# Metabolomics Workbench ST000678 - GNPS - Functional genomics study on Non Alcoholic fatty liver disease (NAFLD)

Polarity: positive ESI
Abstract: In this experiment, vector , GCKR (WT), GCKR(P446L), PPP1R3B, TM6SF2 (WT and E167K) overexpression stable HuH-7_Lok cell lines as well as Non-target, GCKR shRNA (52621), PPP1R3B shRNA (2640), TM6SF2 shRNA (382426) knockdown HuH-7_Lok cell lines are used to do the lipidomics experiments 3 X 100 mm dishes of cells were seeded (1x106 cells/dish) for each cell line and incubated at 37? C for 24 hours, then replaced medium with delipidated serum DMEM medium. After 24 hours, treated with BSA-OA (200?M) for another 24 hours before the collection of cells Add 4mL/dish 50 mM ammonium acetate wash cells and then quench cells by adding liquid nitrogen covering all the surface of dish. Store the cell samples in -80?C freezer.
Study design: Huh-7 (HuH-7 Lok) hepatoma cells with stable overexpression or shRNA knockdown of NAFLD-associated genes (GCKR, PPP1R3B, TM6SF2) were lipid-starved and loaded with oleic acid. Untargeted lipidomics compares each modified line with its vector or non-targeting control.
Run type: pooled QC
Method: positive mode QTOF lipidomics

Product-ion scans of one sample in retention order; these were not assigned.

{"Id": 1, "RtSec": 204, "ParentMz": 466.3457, "masses": [59.0627, 121.1020, 225.0587, 343.0020, 405.2231, 406.2273, 406.2440, 408.2935, 408.3143, 425.3106, 425.3520, 449.1246, 449.3674, 449.4015, 466.3467], "heights": [34, 2, 3, 4, 3, 13, 4, 48, 3, 4, 8, 9, 4, 6, 100]}

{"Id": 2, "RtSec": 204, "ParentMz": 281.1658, "masses": [122.0303, 123.0317, 149.0222, 150.0252, 151.0274, 205.0856, 206.0927, 207.0915, 281.1651], "heights": [3, 3, 56, 85, 100, 4, 11, 19, 27]}

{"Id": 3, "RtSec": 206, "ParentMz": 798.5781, "masses": [149.0216, 167.0333, 279.1599, 391.2812, 408.2979, 798.5800], "heights": [13, 6, 6, 100, 22, 22]}

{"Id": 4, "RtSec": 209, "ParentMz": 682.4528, "masses": [133.0617, 290.1143, 334.8924, 411.1789, 413.2637, 531.2675, 581.2445, 609.2526, 637.2941, 637.3262, 637.3564, 665.3406, 665.4554, 665.5586, 673.9617, 673.9850, 680.3101, 682.4464], "heights": [6, 5, 5, 6, 4, 8, 9, 19, 11, 14, 22, 100, 10, 4, 6, 9, 10, 31]}

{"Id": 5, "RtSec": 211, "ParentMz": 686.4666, "masses": [149.0230, 167.0339, 205.0845, 279.1590, 391.2827, 408.3064, 545.4133, 686.4626], "heights": [25, 8, 8, 36, 100, 7, 5, 15]}

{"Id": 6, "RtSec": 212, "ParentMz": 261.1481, "masses": [71.9518, 98.9750, 99.9770, 140.0023, 141.0137, 158.9942, 159.0288, 159.0367, 160.0074, 160.0360, 200.0567, 226.1479], "heights": [13, 100, 12, 19, 14, 68, 20, 10, 20, 10, 33, 6]}

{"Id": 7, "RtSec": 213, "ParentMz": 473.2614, "masses": [59.0636, 88.1138, 323.3040, 413.2611, 414.2638, 414.2800, 415.2875, 473.2678], "heights": [14, 5, 2, 27, 6, 3, 7, 100]}

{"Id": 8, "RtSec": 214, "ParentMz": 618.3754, "masses": [86.0668, 88.1122, 119.0857, 149.0162, 618.3761], "heights": [3, 27, 1, 3, 100]}

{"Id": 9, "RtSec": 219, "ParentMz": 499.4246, "masses": [59.0624, 88.1098, 286.2707, 301.1414, 338.2425, 373.9655, 381.3098, 413.2698, 414.2755, 425.2262, 439.0452, 439.2680, 439.3192, 458.2780, 463.3000, 481.4314, 482.3799, 499.4226], "heights": [21, 1, 1, 3, 2, 4, 2, 8, 1, 1, 1, 6, 3, 4, 2, 1, 2, 100]}

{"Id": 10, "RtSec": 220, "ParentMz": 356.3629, "masses": [59.0622, 81.0688, 88.1138, 161.0916, 161.1012, 176.1173, 213.1185, 249.1899, 253.1395, 265.1812, 298.3065, 298.3241, 311.1618, 321.1498, 338.3426, 339.2554, 339.3163, 339.3424], "heights": [100, 6, 17, 7, 25, 9, 5, 21, 6, 15, 46, 19, 6, 6, 43, 7, 46, 44]}

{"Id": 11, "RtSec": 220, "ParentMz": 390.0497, "masses": [69.0735, 70.0750, 102.0657, 111.0496, 111.0935, 111.1152, 149.0237, 150.0217, 150.0303, 167.0336, 168.0429, 169.0825, 279.1570, 349.0638, 355.2344, 355.2630, 355.3175, 373.3079], "heights": [8, 7, 4, 7, 4, 9, 100, 34, 14, 8, 11, 11, 24, 19, 12, 47, 8, 20]}

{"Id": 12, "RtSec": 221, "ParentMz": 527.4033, "masses": [89.0598, 133.0850, 155.0968, 177.1099, 341.3436, 384.2460, 392.7499, 414.2777, 503.3118, 510.3786, 510.4010, 518.8877, 527.4046], "heights": [2, 7, 2, 3, 1, 2, 4, 2, 5, 2, 2, 41, 100]}

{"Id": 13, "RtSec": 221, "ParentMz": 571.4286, "masses": [59.0669, 89.0631, 133.0840, 133.1019, 177.1119, 301.1320, 372.2356, 413.2663, 413.2836, 460.0404, 562.9126, 571.4214], "heights": [3, 3, 5, 5, 15, 2, 4, 48, 11, 2, 49, 100]}

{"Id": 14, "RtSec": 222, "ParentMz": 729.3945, "masses": [59.0624, 219.1771, 339.2827, 364.1541, 371.1698, 420.2046, 669.1541, 712.3990, 712.5648, 729.3973], "heights": [2, 4, 2, 3, 3, 2, 1, 1, 1, 100]}

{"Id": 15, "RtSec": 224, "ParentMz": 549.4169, "masses": [119.0865, 133.0866, 160.9891, 175.0963, 177.1145, 204.9814, 270.3156, 271.1197, 317.1085, 335.1245, 377.8064, 489.2185, 489.2539, 532.2726, 532.3849, 540.8876, 540.9134, 549.4116], "heights": [8, 4, 7, 3, 9, 8, 4, 8, 49, 5, 5, 9, 76, 24, 3, 15, 34, 100]}

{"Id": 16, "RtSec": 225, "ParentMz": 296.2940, "masses": [149.0232, 205.0857, 279.1590], "heights": [100, 21, 26]}

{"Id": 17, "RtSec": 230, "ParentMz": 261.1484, "masses": [88.1122, 89.0687, 98.9760, 99.9799, 140.0018, 141.0060, 159.0320, 160.0011, 160.0144, 160.0365, 160.0506, 174.1151, 178.0707, 201.0720, 220.0540, 220.1043, 244.1635, 261.1482], "heights": [10, 19, 100, 31, 44, 40, 51, 30, 14, 38, 10, 12, 12, 28, 19, 23, 10, 34]}

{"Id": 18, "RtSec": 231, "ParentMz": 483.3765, "masses": [59.0607, 88.1152, 89.0659, 133.0887, 177.1136, 221.1339, 270.2785, 293.1774, 340.2133, 349.2343, 379.0156, 423.2736, 453.3039, 465.3201, 466.3742, 474.8661, 483.3716], "heights": [3, 5, 3, 4, 4, 3, 79, 3, 8, 16, 3, 17, 3, 3, 3, 20, 100]}

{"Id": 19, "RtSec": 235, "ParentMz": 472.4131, "masses": [59.0629, 88.1137, 102.1281, 185.0774, 194.0840, 301.1406, 413.2670, 414.2692, 431.2717, 437.3535, 455.2984, 455.3243, 455.3593], "heights": [23, 4, 24, 4, 3, 6, 100, 52, 5, 11, 4, 6, 10]}

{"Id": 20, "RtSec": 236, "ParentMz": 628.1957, "masses": [207.0310, 223.0621, 241.0731, 266.9965, 281.0503, 297.0819, 341.0176, 355.0692, 371.1008, 389.1116, 429.0876, 445.1193, 593.1586, 611.1640, 628.1952], "heights": [6, 25, 3, 19, 16, 8, 16, 86, 100, 3, 16, 30, 8, 6, 76]}

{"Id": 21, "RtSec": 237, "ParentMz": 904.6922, "masses": [133.0879, 341.3329, 577.5123, 603.5256, 603.5475, 604.5378, 605.5417, 644.5244, 842.7958, 844.8601, 860.7618, 887.6263, 887.6709, 904.6924], "heights": [1, 1, 2, 3, 1, 8, 13, 2, 1, 1, 1, 1, 4, 100]}

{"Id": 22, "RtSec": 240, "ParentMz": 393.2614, "masses": [71.0877, 113.1329, 149.0230, 150.0264, 151.0281, 167.0340, 168.0372, 169.0392, 263.1565, 280.1625, 281.1656], "heights": [5, 4, 100, 93, 59, 11, 13, 11, 3, 8, 13]}

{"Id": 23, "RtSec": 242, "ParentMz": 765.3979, "masses": [184.0755, 294.0882, 478.2249, 486.1491, 542.2076, 580.5375, 747.5533, 748.3724, 765.3867], "heights": [6, 4, 3, 7, 34, 4, 4, 100, 14]}

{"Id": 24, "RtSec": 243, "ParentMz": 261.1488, "masses": [95.0847, 98.9773, 98.9848, 99.9776, 140.0032, 141.0072, 149.0202, 149.0255, 158.9947, 159.0269, 160.0297, 226.1891], "heights": [5, 92, 15, 20, 100, 27, 19, 25, 32, 64, 6, 15]}

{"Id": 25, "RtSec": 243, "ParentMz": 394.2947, "masses": [57.0742, 71.0863, 72.0893, 114.1349, 149.0222, 150.0265, 151.0276, 152.0301, 167.0338, 168.0361, 169.0380, 170.0407, 281.1624, 282.1688, 394.2928], "heights": [3, 5, 3, 3, 68, 87, 100, 37, 5, 9, 17, 8, 8, 8, 85]}

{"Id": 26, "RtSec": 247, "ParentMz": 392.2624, "masses": [71.0870, 113.1323, 149.0228, 150.0260, 167.0334, 168.0365, 262.1515, 279.1588, 280.1622], "heights": [4, 3, 100, 56, 15, 8, 3, 5, 10]}

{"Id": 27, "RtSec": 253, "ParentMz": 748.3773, "masses": [184.0726, 220.1779, 238.0280, 294.0892, 322.1215, 340.1273, 353.1895, 378.1842, 448.2311, 478.2361, 486.1436, 542.2068, 730.5373, 748.3743], "heights": [16, 1, 1, 3, 1, 1, 1, 3, 1, 1, 2, 11, 7, 100]}

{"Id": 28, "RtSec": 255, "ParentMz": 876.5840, "masses": [59.0620, 184.0722, 413.2702, 575.4958, 577.5200, 603.5342, 605.5289, 674.4453, 794.5225, 816.5226, 820.5280, 858.5889, 859.4047, 859.6288, 859.7911, 876.5847], "heights": [1, 1, 1, 1, 16, 6, 1, 1, 1, 1, 1, 1, 1, 1, 1, 100]}

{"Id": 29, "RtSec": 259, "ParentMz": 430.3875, "masses": [59.0642, 88.1141, 98.0978, 116.1096, 129.0534, 156.1378, 174.1480, 297.2801, 311.2957, 384.3453, 395.2810, 395.3585, 412.3727, 412.3923, 413.2173, 413.2682, 413.3592, 430.3902], "heights": [1, 1, 1, 1, 1, 3, 10, 10, 1, 1, 1, 2, 1, 1, 1, 1, 4, 100]}

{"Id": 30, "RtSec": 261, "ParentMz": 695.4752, "masses": [59.0618, 163.1137, 219.1742, 415.2596, 417.2797, 512.4376, 527.1932, 580.5359, 583.2656, 639.3290, 695.4764], "heights": [2, 1, 40, 2, 3, 1, 4, 41, 2, 4, 100]}

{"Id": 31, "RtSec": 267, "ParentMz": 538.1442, "masses": [147.0674, 207.0309, 223.0627, 281.0508, 297.0835, 299.0614, 360.3214, 415.0213, 415.0392, 431.0766, 503.1034, 521.1157, 538.1458], "heights": [4, 38, 91, 100, 19, 21, 3, 4, 11, 8, 14, 38, 80]}

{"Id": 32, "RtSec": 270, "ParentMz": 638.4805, "masses": [301.1398, 360.3234, 621.3105, 638.4745], "heights": [100, 8, 19, 23]}

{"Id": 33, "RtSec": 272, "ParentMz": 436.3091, "masses": [71.0882, 113.1340, 149.0228, 167.0316, 261.0376, 261.1505, 275.1578, 279.1558, 374.2591, 376.2881, 377.1324, 391.2841, 419.2103, 419.3168, 419.3808], "heights": [5, 3, 91, 11, 7, 11, 6, 22, 4, 52, 7, 100, 6, 22, 8]}

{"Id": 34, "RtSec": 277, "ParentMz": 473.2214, "masses": [147.0200, 165.0303, 229.0019, 305.0349, 361.0950, 361.1951, 417.1599, 473.2236], "heights": [10, 4, 4, 4, 11, 4, 100, 51]}

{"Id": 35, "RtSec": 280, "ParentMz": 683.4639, "masses": [500.4405, 510.1884, 511.1876, 566.2513, 567.2521, 622.3116, 623.3163, 624.4353], "heights": [4, 9, 12, 6, 14, 17, 100, 6]}

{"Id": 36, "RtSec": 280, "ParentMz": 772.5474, "masses": [184.0725, 508.3066, 589.4768, 589.5070, 621.3198, 638.3275, 643.2865, 713.4658, 713.4979, 754.5360, 755.5710, 770.1065, 772.5484], "heights": [10, 1, 4, 1, 1, 1, 1, 4, 1, 13, 1, 1, 100]}

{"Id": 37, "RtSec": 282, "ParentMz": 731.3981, "masses": [111.0922, 184.0757, 185.0727, 309.2437, 325.2887, 572.4774, 572.5024, 590.5088, 621.3074, 643.3112, 695.3378, 713.5166, 714.5298, 731.3942], "heights": [41, 8, 2, 1, 3, 3, 3, 4, 1, 3, 2, 2, 1, 100]}

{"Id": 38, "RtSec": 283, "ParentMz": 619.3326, "masses": [326.9430, 478.4238, 478.4580, 566.4564], "heights": [10, 100, 12, 3]}

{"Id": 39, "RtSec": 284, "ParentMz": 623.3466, "masses": [223.0530, 224.0542, 271.2058, 272.2098, 273.2121, 279.1145, 280.1176, 281.1195, 335.1773, 336.1798, 337.1832, 454.1264, 455.1299, 509.1851, 510.1895, 511.1924, 566.2505, 567.2546], "heights": [14, 10, 6, 9, 7, 9, 13, 7, 8, 14, 11, 20, 25, 8, 53, 100, 22, 91]}

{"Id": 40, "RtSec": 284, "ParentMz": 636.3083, "masses": [184.0775, 313.2795, 495.4361, 495.4582, 511.1842, 522.9531, 565.2628, 619.2920, 619.3106, 621.3062], "heights": [33, 10, 28, 9, 3, 10, 30, 14, 26, 100]}

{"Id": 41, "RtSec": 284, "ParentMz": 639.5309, "masses": [223.0516, 224.0549, 271.2058, 272.2091, 279.1148, 280.1177, 335.1773, 336.1812, 453.1229, 454.1266, 509.1847, 510.1882, 565.2476, 566.2499, 621.3111, 622.3120, 623.9531], "heights": [6, 3, 4, 6, 6, 5, 7, 9, 7, 10, 17, 28, 9, 37, 6, 100, 3]}

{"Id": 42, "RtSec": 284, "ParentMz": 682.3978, "masses": [335.1783, 336.1817, 453.1224, 454.1275, 509.1886, 510.1907, 565.2470, 566.2533, 621.3098, 622.3147], "heights": [3, 4, 3, 4, 9, 23, 7, 21, 15, 100]}

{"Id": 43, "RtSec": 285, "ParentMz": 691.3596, "masses": [69.0488, 71.0622, 184.0720, 301.1454, 413.2628, 691.3611], "heights": [1, 16, 3, 4, 12, 100]}

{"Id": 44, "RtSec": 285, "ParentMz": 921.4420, "masses": [301.1397, 643.2909, 921.4442], "heights": [17, 100, 66]}

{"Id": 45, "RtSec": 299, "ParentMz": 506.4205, "masses": [88.1117, 489.2788, 489.3459, 506.4237], "heights": [55, 12, 8, 100]}

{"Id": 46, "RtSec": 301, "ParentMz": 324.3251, "masses": [149.0225, 181.0573, 195.1237, 205.0852, 223.1061, 223.1408, 279.0936, 279.1595, 282.1838, 289.1679, 307.1422, 324.3271], "heights": [40, 2, 4, 16, 7, 3, 4, 28, 5, 3, 3, 100]}

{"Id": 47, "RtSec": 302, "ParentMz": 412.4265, "masses": [57.0768, 59.0625, 100.1103, 116.1019, 311.1289, 346.3130, 371.1711, 377.3640, 394.4141, 395.3838, 395.4103, 412.4248], "heights": [2, 31, 2, 2, 1, 4, 4, 1, 16, 18, 2, 100]}

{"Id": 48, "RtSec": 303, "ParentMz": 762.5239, "masses": [184.0715, 219.1785, 309.2416, 339.2889, 573.4989, 577.5100, 579.4407, 603.5143, 621.4987, 621.5601, 675.5470, 703.5156, 704.5175, 709.4900, 727.4947, 744.5109, 744.5452, 745.4979], "heights": [33, 5, 51, 69, 100, 4, 6, 8, 13, 9, 54, 11, 54, 15, 19, 4, 7, 44]}

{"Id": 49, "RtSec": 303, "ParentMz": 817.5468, "masses": [163.1105, 219.1739, 364.1876, 470.2296, 526.2903, 576.2728, 632.3354, 688.3947, 713.4937, 744.4568, 800.5219, 817.5499], "heights": [4, 17, 5, 8, 11, 5, 12, 46, 2, 27, 13, 100]}

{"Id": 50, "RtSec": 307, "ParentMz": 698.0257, "masses": [514.4587, 515.4634, 638.4515, 639.4521], "heights": [71, 18, 100, 33]}

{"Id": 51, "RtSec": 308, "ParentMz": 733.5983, "masses": [184.0737, 301.1418, 455.3140, 675.5435], "heights": [24, 4, 11, 100]}

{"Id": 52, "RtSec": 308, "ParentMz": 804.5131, "masses": [184.0726, 185.0755, 339.2891, 340.2919, 385.2705, 386.2782, 413.2689, 414.2697, 645.4402, 645.4958, 663.5034, 703.5005, 746.5287, 786.5035, 786.5906], "heights": [66, 6, 8, 7, 7, 6, 100, 86, 3, 4, 7, 8, 32, 23, 19]}

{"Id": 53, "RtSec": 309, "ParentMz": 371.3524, "masses": [59.0630, 59.0728, 71.0887, 101.0614, 111.0483, 129.0549, 147.0672, 241.1791, 259.1924, 266.9909, 353.3356, 353.3707, 354.1705], "heights": [83, 18, 40, 33, 65, 100, 77, 18, 6, 25, 14, 22, 7]}

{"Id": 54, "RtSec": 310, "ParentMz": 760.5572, "masses": [184.0722, 601.5195, 619.5247, 700.4847, 702.5046, 742.5315, 760.5593], "heights": [20, 6, 5, 13, 98, 3, 100]}

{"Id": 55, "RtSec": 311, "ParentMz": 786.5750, "masses": [184.0722, 701.4858, 728.5213, 786.5710], "heights": [15, 3, 82, 100]}

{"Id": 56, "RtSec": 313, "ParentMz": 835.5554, "masses": [184.0726, 219.1733, 252.0576, 308.1186, 336.1881, 364.1852, 523.3465, 526.2920, 582.3478, 688.4103, 744.4571, 750.4999, 775.4778, 776.5654, 777.5842, 835.5587], "heights": [4, 8, 1, 3, 1, 12, 2, 5, 5, 2, 2, 2, 2, 3, 38, 100]}

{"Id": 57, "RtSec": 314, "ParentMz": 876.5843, "masses": [59.0628, 385.2808, 577.5178, 599.5062, 603.5302, 791.4578, 818.5155, 818.5685, 818.6025, 818.6365, 858.5875, 859.5276, 859.5782, 876.5836], "heights": [1, 1, 6, 18, 3, 1, 1, 1, 1, 1, 1, 4, 1, 100]}

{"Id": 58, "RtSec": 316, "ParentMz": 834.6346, "masses": [184.0734, 219.1730, 649.5049, 651.5095, 761.4608, 771.5045, 776.4969, 776.5827, 790.4929, 834.6309], "heights": [11, 3, 5, 4, 3, 7, 4, 100, 4, 26]}

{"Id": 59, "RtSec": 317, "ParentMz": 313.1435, "masses": [91.0550, 149.0228, 205.0882, 212.1238, 239.0679, 278.2131, 296.1901, 296.2259, 313.1461], "heights": [78, 100, 32, 7, 5, 4, 6, 5, 37]}

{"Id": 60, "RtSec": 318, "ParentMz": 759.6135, "masses": [184.0731, 364.2891, 516.4932, 573.4875, 574.4763, 574.5030, 576.4552, 600.5115, 618.5098, 640.4743, 699.5382, 701.5577, 741.5163, 757.0978, 759.6130], "heights": [25, 4, 3, 4, 6, 4, 4, 4, 11, 12, 49, 100, 3, 3, 15]}

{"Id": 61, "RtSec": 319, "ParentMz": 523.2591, "masses": [107.0491, 115.0573, 117.0758, 121.0608, 131.0489, 131.0856, 132.1366, 144.0629, 159.0221, 159.0796, 215.0836, 253.1180, 523.2645], "heights": [7, 1, 2, 4, 2, 4, 1, 1, 5, 33, 12, 5, 100]}

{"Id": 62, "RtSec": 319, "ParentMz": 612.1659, "masses": [207.0329, 223.0635, 267.0010, 281.0508, 297.0827, 299.0524, 355.0698, 371.1012, 373.0779, 595.1177, 595.1450, 612.1599], "heights": [19, 23, 14, 92, 55, 10, 100, 12, 10, 9, 23, 96]}

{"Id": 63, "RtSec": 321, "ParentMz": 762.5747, "masses": [184.0724, 704.5221, 762.5739], "heights": [15, 100, 26]}

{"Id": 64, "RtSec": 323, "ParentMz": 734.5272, "masses": [184.0724, 313.2708, 339.2887, 549.4852, 575.5135, 593.4568, 676.5203, 734.5195], "heights": [5, 2, 14, 65, 2, 2, 6, 100]}

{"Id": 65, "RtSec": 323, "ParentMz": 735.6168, "masses": [184.0718, 339.2858, 340.2927, 549.4833, 550.4893, 677.5544], "heights": [24, 5, 6, 8, 59, 100]}

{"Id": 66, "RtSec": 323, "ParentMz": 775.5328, "masses": [123.0901, 184.0720, 185.0754, 337.2773, 338.2754, 339.2905, 341.2961, 444.2113, 612.3974, 634.5514, 656.4244, 715.4963, 716.4486, 716.5323, 717.5229, 717.5624, 726.5103, 757.5453], "heights": [6, 81, 4, 5, 4, 4, 5, 6, 6, 14, 6, 5, 5, 9, 100, 21, 6, 7]}

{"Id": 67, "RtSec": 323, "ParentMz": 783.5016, "masses": [184.0746, 262.0509, 339.2931, 340.2830, 541.5386, 598.4963, 599.5180, 624.5042, 642.5042, 642.5262, 701.5568, 703.6126, 715.5233, 723.5516, 726.5255, 765.5167, 765.5419, 766.5710], "heights": [19, 6, 6, 23, 7, 27, 10, 100, 30, 53, 8, 11, 11, 8, 5, 95, 66, 19]}

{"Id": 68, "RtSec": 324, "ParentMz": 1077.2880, "masses": [528.4598, 665.4604, 699.5361, 700.5777, 704.5385, 705.5158, 711.5231, 711.5539, 712.5287, 723.5003, 723.5316, 723.5541, 724.5751, 726.4934, 727.5092, 750.4765, 751.5042, 1077.2825], "heights": [4, 4, 18, 5, 5, 3, 3, 14, 11, 6, 5, 4, 3, 9, 5, 6, 14, 100]}

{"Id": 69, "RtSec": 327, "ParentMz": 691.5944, "masses": [184.0731, 185.0763, 186.0777, 413.2667, 673.5571], "heights": [100, 35, 15, 4, 5]}

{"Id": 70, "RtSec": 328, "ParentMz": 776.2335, "masses": [184.0731, 223.0632, 266.9987, 281.0515, 297.0833, 341.0170, 355.0698, 371.1010, 429.0891, 445.1218, 503.1072, 519.1373, 593.4562, 717.4479, 718.5323, 730.5366, 741.1975, 776.2343], "heights": [4, 5, 5, 12, 4, 11, 28, 31, 16, 17, 12, 3, 12, 12, 5, 5, 14, 100]}

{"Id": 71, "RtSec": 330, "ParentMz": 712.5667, "masses": [311.2537, 528.4673, 529.4786, 571.4713, 652.4724, 653.4667], "heights": [5, 4, 21, 100, 3, 32]}

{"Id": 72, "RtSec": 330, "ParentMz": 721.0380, "masses": [184.0715, 185.0773, 186.0694, 652.4495, 652.4877, 689.5313, 689.5673, 692.5096, 692.5294, 693.4177, 693.4902, 693.5247, 694.4830, 694.5349, 711.5103, 711.5418, 715.5101, 721.0354], "heights": [100, 25, 6, 7, 6, 9, 10, 7, 14, 10, 4, 35, 4, 4, 12, 39, 5, 35]}

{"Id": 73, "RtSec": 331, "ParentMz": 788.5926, "masses": [184.0730, 730.5369, 788.5878], "heights": [13, 100, 24]}

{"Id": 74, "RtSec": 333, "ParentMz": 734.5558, "masses": [184.0726, 185.0766, 186.0775, 187.0803, 313.2746, 549.4887, 593.4514, 593.5145, 676.5317, 730.5419, 731.5660, 734.5539], "heights": [12, 4, 4, 1, 1, 16, 1, 1, 1, 1, 1, 100]}
